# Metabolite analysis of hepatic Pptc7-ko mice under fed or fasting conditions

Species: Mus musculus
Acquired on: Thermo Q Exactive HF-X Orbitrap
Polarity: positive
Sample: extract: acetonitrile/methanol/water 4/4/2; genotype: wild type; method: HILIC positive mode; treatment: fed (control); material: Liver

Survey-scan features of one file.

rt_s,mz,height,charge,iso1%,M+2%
259,226.082,3.8e5,-,-,-
259,140.959,3.7e5,-,-,-
259,112.087,2.1e6,-,-,-
259,130.086,1.1e6,1,8,-
259,170.190,2.8e5,-,-,-
261,118.087,1.5e6,1,7,-
262,708.512,7.8e5,-,-,-
262,774.533,7.5e5,1,53,-
262,516.299,6.0e5,-,-,-
262,446.254,2.6e5,-,-,-
263,129.077,3.8e5,-,-,-
264,300.290,3.4e6,1,20,-
264,286.274,4.9e5,-,-,-
264,169.170,3.0e5,-,-,-
264,400.317,7.8e5,-,-,-
267,157.170,8.6e5,1,10,-
267,130.255,6.9e5,-,-,-
267,130.062,5.5e5,-,-,-
267,201.196,4.9e5,-,-,-
269,217.191,5.5e5,-,-,-
269,228.232,6.3e5,-,-,-
270,233.122,2.5e5,-,-,-
271,190.180,4.3e5,-,-,-
271,74.097,8.9e5,-,-,-
272,345.257,1.6e6,1,17,-
272,321.203,1.0e6,1,19,8
272,281.259,2.8e5,-,-,-
273,232.119,2.3e6,-,-,-
273,130.255,1.6e6,-,-,-
273,544.363,1.0e6,-,-,-
273,130.065,4.2e5,-,-,-
274,182.190,5.5e5,-,-,-
275,104.993,2.6e6,-,-,-
275,107.967,1.8e6,-,-,-
275,272.258,8.0e5,1,24,-
275,131.157,1.7e6,-,-,-
276,505.411,2.1e6,1,41,-
276,201.160,1.7e6,1,13,-
276,79.990,1.4e6,-,-,-
277,545.367,4.5e5,1,23,-
